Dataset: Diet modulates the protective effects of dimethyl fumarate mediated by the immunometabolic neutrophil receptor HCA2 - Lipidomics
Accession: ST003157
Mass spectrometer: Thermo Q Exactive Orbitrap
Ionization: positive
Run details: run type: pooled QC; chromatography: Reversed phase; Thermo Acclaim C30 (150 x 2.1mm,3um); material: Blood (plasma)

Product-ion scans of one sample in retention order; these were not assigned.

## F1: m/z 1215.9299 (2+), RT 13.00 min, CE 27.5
182.912   4 / 194.109   4 / 229.249   5 / 257.217   5 / 455.779   6 / 578.079   6 / 605.554   25 / 606.556   11 / 627.536   78 / 628.542   14 / 650.587   100 / 651.591   25 / 751.525   58 / 752.524   26 / 774.577   69 / 775.583   24 / 810.603   84 / 811.605   17 / 833.656   41 / 1303.615   7 / 1374.209   8 / 1784.460   8

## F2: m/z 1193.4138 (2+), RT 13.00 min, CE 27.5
178.781   12 / 181.842   10 / 184.074   100 / 193.568   12 / 208.135   12 / 218.831   13 / 317.273   13 / 320.352   14 / 572.746   19 / 596.544   17 / 627.540   26 / 751.525   23 / 810.605   42 / 1112.300   20 / 1156.013   18 / 1830.886   22

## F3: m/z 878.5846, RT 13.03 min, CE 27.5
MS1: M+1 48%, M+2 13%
86.097   31 / 91.951   8 / 146.982   100 / 188.010   2 / 467.253   4 / 605.552   29 / 627.428   2 / 627.534   73 / 751.526   32 / 810.600   27

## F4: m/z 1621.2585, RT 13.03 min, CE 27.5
113.209   4 / 115.514   4 / 138.331   4 / 139.822   5 / 146.375   4 / 146.982   27 / 171.879   4 / 177.924   4 / 198.089   6 / 328.172   6 / 605.552   9 / 627.538   32 / 650.587   100 / 751.529   17 / 774.581   72 / 810.595   29 / 833.648   14

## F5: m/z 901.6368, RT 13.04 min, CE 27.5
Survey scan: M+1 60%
86.097   23 / 91.954   10 / 120.115   4 / 146.982   15 / 261.027   4 / 306.066   4 / 361.764   4 / 386.292   5 / 650.588   100 / 774.579   52 / 833.648   14

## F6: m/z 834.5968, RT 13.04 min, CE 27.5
86.097   33 / 87.100   3 / 91.949   4 / 146.982   39 / 184.074   20 / 611.600   3 / 650.588   13 / 651.594   100 / 774.577   2 / 775.585   26

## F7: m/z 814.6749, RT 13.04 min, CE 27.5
86.097   4 / 184.074   100 / 185.077   4 / 186.079   2

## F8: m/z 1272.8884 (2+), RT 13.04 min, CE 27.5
492.675   7 / 589.680   8 / 605.551   13 / 627.535   63 / 628.543   15 / 751.529   46 / 752.535   13 / 810.600   100 / 811.608   25 / 1426.546   11

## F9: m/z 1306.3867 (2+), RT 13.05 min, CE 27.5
219.917   8 / 222.839   7 / 226.191   11 / 260.142   9 / 279.670   7 / 331.004   8 / 348.116   9 / 360.284   11 / 367.235   9 / 605.562   18 / 627.533   53 / 628.542   20 / 751.523   58 / 752.531   22 / 810.601   100 / 811.604   33 / 1037.788   11

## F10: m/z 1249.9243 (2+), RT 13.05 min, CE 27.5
179.155   13 / 206.632   19 / 362.697   19 / 605.542   25 / 627.534   67 / 650.589   29 / 652.699   21 / 658.207   21 / 686.439   23 / 725.473   28 / 751.528   65 / 774.586   49 / 810.599   100 / 1051.785   24 / 1425.551   36 / 2051.353   31 / 2368.952   30

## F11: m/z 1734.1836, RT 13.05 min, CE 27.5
146.982   57 / 181.694   18 / 189.144   21 / 218.407   21 / 295.720   23 / 605.556   31 / 627.533   85 / 628.543   35 / 708.172   28 / 751.533   71 / 810.605   100 / 811.604   35

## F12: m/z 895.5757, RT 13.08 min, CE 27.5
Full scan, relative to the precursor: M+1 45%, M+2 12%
65.010   5 / 77.946   5 / 86.097   35 / 91.950   19 / 146.982   100 / 264.950   5 / 423.986   5 / 605.554   28 / 627.534   71 / 751.529   45 / 810.601   40

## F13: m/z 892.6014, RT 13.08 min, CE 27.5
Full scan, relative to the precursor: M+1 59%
86.097   40 / 91.949   17 / 91.955   14 / 138.005   7 / 146.982   100 / 268.782   8 / 271.192   8 / 443.347   7 / 572.152   8 / 605.550   31 / 627.534   90 / 651.593   12 / 728.143   8 / 750.331   10 / 751.530   36 / 810.599   37 / 828.902   10

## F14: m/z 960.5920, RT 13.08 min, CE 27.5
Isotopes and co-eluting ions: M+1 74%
86.096   34 / 91.072   15 / 91.949   46 / 146.982   94 / 354.049   16 / 605.550   34 / 627.534   100 / 751.523   56 / 810.595   41

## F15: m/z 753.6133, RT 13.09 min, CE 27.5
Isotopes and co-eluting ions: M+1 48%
69.999   4 / 91.951   22 / 184.074   100 / 286.138   4 / 519.285   4 / 574.074   5

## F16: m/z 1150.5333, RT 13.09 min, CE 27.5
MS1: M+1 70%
86.097   27 / 91.951   89 / 146.982   48 / 190.163   17 / 349.839   17 / 627.531   50 / 751.521   74 / 810.594   100 / 935.673   20

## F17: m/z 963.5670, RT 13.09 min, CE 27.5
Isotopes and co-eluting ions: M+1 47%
83.046   22 / 86.097   37 / 87.926   21 / 91.949   84 / 146.982   100 / 318.734   28 / 438.012   25 / 454.931   24 / 627.536   47 / 751.525   65 / 798.135   28

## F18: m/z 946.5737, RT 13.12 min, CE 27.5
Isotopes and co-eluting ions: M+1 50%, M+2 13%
71.914   4 / 77.878   4 / 84.910   4 / 86.097   36 / 91.948   8 / 91.954   12 / 146.982   100 / 382.981   5 / 605.552   28 / 627.535   88 / 751.530   49 / 810.600   44

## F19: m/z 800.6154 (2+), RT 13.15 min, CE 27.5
184.074   100 / 800.619   3 / 904.590   2 / 1084.407   2 / 1261.643   2

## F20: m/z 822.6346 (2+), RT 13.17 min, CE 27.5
125.000   3 / 146.982   2 / 184.074   100 / 186.841   2 / 248.762   2 / 334.678   3 / 336.843   2 / 356.854   3 / 467.252   3 / 492.440   3 / 639.538   8 / 658.913   3 / 715.376   3 / 822.632   4 / 1321.753   3

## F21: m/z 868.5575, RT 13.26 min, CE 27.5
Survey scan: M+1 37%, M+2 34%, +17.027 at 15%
86.097   31 / 91.948   30 / 91.954   46 / 146.982   100 / 265.066   13 / 307.918   14 / 452.374   13 / 503.537   13 / 570.353   13 / 605.554   23 / 627.530   56 / 685.542   14 / 751.516   36 / 810.588   34

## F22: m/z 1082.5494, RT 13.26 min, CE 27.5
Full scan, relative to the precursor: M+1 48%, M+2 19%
86.097   39 / 88.022   24 / 91.949   100 / 91.955   41 / 146.982   97 / 163.139   26 / 361.670   22 / 605.550   42 / 627.531   100 / 751.519   53 / 810.591   65 / 929.781   25

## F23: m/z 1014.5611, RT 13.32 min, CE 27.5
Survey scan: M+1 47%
91.950   79 / 146.982   70 / 551.772   20 / 605.552   35 / 627.533   60 / 751.521   83 / 778.748   29 / 810.607   100

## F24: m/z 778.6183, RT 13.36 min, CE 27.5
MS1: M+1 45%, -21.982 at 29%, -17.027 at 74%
56.030   5 / 91.949   16 / 91.954   11 / 100.873   7 / 108.009   7 / 121.967   7 / 184.076   8 / 387.292   26 / 778.620   100

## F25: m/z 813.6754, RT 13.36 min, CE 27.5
86.097   5 / 91.953   4 / 146.982   3 / 184.074   100 / 185.077   14 / 186.078   3

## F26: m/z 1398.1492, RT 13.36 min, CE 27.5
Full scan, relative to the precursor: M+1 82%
146.982   100 / 536.587   36 / 605.548   34 / 627.535   89 / 691.585   41 / 751.537   41 / 810.593   64

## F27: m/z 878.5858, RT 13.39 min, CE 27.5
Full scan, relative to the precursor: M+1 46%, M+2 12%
86.097   35 / 91.948   5 / 91.953   13 / 146.982   100 / 424.060   4 / 467.256   5 / 509.126   4 / 605.551   25 / 627.535   63 / 751.529   41 / 784.543   5 / 810.603   25 / 814.090   4

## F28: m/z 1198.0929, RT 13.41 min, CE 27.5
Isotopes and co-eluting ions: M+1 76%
91.951   3 / 609.536   3 / 610.542   100 / 611.545   3

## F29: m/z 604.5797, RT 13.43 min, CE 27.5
90.105   36 / 91.948   94 / 91.954   100 / 233.966   49 / 262.282   47 / 321.203   49 / 529.346   50 / 548.451   56 / 574.644   53

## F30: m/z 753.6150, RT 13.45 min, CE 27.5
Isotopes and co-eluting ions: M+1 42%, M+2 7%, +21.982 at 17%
91.953   18 / 164.958   5 / 184.074   100 / 312.097   6
